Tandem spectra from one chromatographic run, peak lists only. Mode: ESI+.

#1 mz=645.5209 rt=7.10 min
mass_to_charge = [389.3490,475.2179];
relInt = [999,999];

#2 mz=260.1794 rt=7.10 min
mass_to_charge = [146.0599,147.0713,158.0584,159.0698,162.0583,172.0844,175.0670,184.0768,186.0614,188.0745,190.1014,200.1085,258.1702];
relInt = [245,491,289,202,315,210,999,272,473,324,202,193,254];

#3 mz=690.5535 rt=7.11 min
mass_to_charge = [120.0881,173.0726,203.0680,286.2156,355.2030,421.0628,537.4047,562.4324,620.5195,686.4302,687.4405,688.4405];
relInt = [292,217,217,207,179,283,236,179,339,697,999,462];

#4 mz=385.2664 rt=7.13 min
mass_to_charge = [102.0154,103.0169,104.0128,118.9773,160.9975,161.9992,162.9921,231.0974,273.1237,274.1282,275.1252];
relInt = [230,37,36,47,688,41,48,46,999,173,80];

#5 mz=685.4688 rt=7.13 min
mass_to_charge = [135.1237,173.0868,223.1535,286.1836,298.2126,352.1704,357.3692,552.3350,581.3298,609.3918,620.9173,643.3055,683.5143];
relInt = [999,694,860,555,971,555,666,805,611,555,555,583,389];

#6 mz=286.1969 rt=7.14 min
mass_to_charge = [93.0582,115.0568,146.0659,147.0691,159.0700,160.0926,162.0585,170.1002,175.0683,176.0702,181.0968,182.1277,184.0770,186.0581,187.0990,188.0744,189.0747,200.0841,202.0826,242.1580,270.1214,284.2023,284.3032];
relInt = [270,234,333,261,738,225,261,306,891,189,315,216,180,999,351,936,216,306,288,198,180,180,423];

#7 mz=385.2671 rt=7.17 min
mass_to_charge = [84.9895,102.0162,118.9774,120.9772,143.9782,160.9978,162.0004,162.9972,172.1268,273.1256,274.1226,275.1223];
relInt = [24,238,78,21,28,733,26,26,27,999,134,93];

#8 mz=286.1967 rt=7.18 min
mass_to_charge = [146.0585,147.0732,159.0722,162.0535,174.0573,175.0651,176.0714,183.0755,184.0860,186.0598,187.0667,188.0794,189.0788,198.0909,200.0730,201.0751,202.0978,212.0775,213.1185,215.0959,216.1068,227.7577,245.1236,284.3324];
relInt = [238,125,121,121,163,999,91,151,170,613,174,189,159,129,83,121,76,132,87,87,91,148,110,87];

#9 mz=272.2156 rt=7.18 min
mass_to_charge = [93.0707,119.0708,132.0811,147.0771,159.0705,160.0716,172.0800,173.0850,174.0472,184.0805,185.0871,186.0959,188.0685,235.0495,256.1022,270.1841];
relInt = [123,131,160,102,774,217,381,131,102,999,561,205,86,197,90,389];

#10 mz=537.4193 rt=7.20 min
mass_to_charge = [129.9865,198.0219,223.1341,235.1464,279.1635,283.2682,304.9871,317.1172,331.2565,370.2195,416.2499,493.3410,533.8549];
relInt = [603,523,999,317,523,397,301,365,523,444,381,397,333];

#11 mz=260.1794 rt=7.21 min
mass_to_charge = [140.0506,146.0632,147.0634,158.0635,159.0726,172.0844,173.0809,175.0662,176.0792,177.0788,183.0778,186.0607,246.1218,258.1484];
relInt = [111,289,343,91,161,78,99,999,116,128,111,186,83,306];

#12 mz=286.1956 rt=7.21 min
mass_to_charge = [130.0664,146.0636,147.0689,160.0784,175.0667,175.9862,184.0854,185.0813,186.0575,187.0590,188.0738,189.0657,199.1087,200.0900,201.0835,202.0938,203.0952,211.1032,212.0954,216.0966,284.2024,284.3206];
relInt = [101,123,299,154,863,128,207,88,999,114,348,106,84,101,84,176,92,88,167,167,119,106];

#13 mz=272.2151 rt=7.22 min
mass_to_charge = [124.1310,147.0612,158.0621,159.0732,160.0736,162.0583,172.0786,175.0698,184.0778,185.0819,186.0889,188.0678,198.0992,270.1860];
relInt = [104,129,174,536,129,164,328,174,616,999,139,114,184,994];

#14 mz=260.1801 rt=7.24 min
mass_to_charge = [146.0662,147.0741,159.0727,160.1010,162.0588,172.0740,174.0641,175.0639,176.0727,188.0729,189.0839,194.8065,200.0911,258.1552,258.3105];
relInt = [185,697,714,294,411,134,193,999,160,420,319,168,311,210,210];

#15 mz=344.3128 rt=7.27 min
mass_to_charge = [230.1555,244.1679,245.1849,246.1941,300.2329,313.3175,314.2496,328.2698,329.2729,330.2742,331.2712,341.3790,342.2470];
relInt = [236,145,109,86,100,123,100,999,395,109,104,77,209];

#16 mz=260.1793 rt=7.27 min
mass_to_charge = [132.0525,134.0598,144.0479,146.0631,158.0599,159.0750,172.0776,174.0819,175.0681,176.0674,184.0698,185.0831,186.0904,187.0656,188.0737,189.0852,200.0742,243.1629,258.1596];
relInt = [76,81,56,73,87,42,90,56,999,137,62,157,53,104,162,59,62,81,132];

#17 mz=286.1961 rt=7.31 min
mass_to_charge = [147.0772,148.0762,158.0750,159.0736,174.0389,175.0671,176.0699,184.0819,186.0638,187.0646,188.0648,194.0866,199.0713,200.0732,240.1393,270.1849,284.2036,284.3330];
relInt = [198,319,181,215,258,999,327,181,766,267,232,164,275,405,164,310,431,189];

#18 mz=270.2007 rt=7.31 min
mass_to_charge = [159.0726,168.0782,184.0828,186.1029];
relInt = [999,255,405,333];

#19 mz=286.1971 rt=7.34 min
mass_to_charge = [128.0389,145.0582,146.0691,147.0689,159.0726,160.0843,162.0664,170.0667,175.0669,182.0757,186.0625,187.0900,188.0484,240.1481,241.0875,241.2459,244.2652,284.2131];
relInt = [458,430,888,472,652,264,291,500,999,264,513,305,707,291,389,347,485,333];

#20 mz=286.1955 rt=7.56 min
mass_to_charge = [50.8953,116.0502,146.0656,159.0717,175.0647,176.0707,186.0577,189.0657,200.0723,201.0834,202.0880,244.1456,284.3385];
relInt = [173,173,236,201,576,139,999,187,194,243,153,166,166];

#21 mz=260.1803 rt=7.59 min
mass_to_charge = [133.0573,134.1034,147.0695,159.0624,175.0668,176.0715,186.0697,245.0739,258.1980];
relInt = [408,395,408,408,999,355,395,289,355];

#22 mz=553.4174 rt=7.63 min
mass_to_charge = [111.0994,263.2016,312.1837,313.1875,314.1871,315.1709,331.0974,422.6512,481.3286,550.6238,551.4113,553.4111];
relInt = [65,125,82,999,338,91,71,114,54,165,122,116];

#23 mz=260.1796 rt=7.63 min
mass_to_charge = [146.0517,159.0714,160.0779,162.0599,174.0989,175.0667,176.0726,176.1402,186.0711,188.0760,189.0764,258.1892];
relInt = [219,770,342,257,257,999,742,285,162,514,247,580];

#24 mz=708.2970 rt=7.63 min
mass_to_charge = [299.0329,315.0701,317.0399,333.0559,383.0948,384.0682,399.1373,416.1192,417.1216,421.0800,433.1310,434.1959,461.0774,463.0484,479.0796,539.1017,555.1341,595.1497,635.1721,651.2172,652.2024,667.2440,668.2498,668.7361,669.2371,670.2439,671.2371,679.6878];
relInt = [78,64,113,54,96,41,44,50,53,39,115,40,59,70,44,40,53,56,44,225,104,999,342,46,442,111,109,46];

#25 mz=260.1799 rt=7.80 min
mass_to_charge = [146.0621,147.0773,158.0671,175.0710,176.0676,186.0721,188.0774,258.1564];
relInt = [285,999,351,571,318,231,483,187];

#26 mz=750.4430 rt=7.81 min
mass_to_charge = [226.9506,333.0820,484.4215,486.8517,613.4761,653.3099,693.3453,695.3722,709.3810,710.3860,711.3885,712.3694];
relInt = [68,48,53,65,50,33,91,68,999,458,332,78];

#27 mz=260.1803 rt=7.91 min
mass_to_charge = [146.0633,159.0652,175.0650,185.0697,186.0074,189.0750,199.0785,202.0757,258.1832,258.2746];
relInt = [266,933,999,300,444,378,322,455,144,255];

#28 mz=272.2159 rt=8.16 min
mass_to_charge = [130.0661,147.0685,157.0898,159.0707,160.0807,168.0853,172.0792,182.1011,184.0796,185.0896,186.0795,198.0932,235.8208,270.1871];
relInt = [141,105,115,999,157,288,241,136,455,319,105,136,115,497];

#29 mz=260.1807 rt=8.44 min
mass_to_charge = [144.0465,146.0631,147.0706,148.0755,156.0850,158.0583,159.0720,172.0649,175.0689,176.0791,177.0702,186.0885,188.0771,258.1751];
relInt = [192,423,562,159,238,159,437,146,999,185,132,351,609,179];

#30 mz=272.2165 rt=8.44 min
mass_to_charge = [131.0642,158.0663,159.0715,160.0681,168.1022,172.0700,173.0896,184.0856,185.0847,225.0616,270.1931,270.3239];
relInt = [149,188,999,166,171,398,166,855,519,155,673,182];

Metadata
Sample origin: Pseudomonas aeruginosa
Mass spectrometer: microTOF LC
Extract: ethyl acetate/methanol
Strain: PA14
Genotype: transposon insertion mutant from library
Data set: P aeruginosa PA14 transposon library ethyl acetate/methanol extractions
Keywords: proteomics
MassIVE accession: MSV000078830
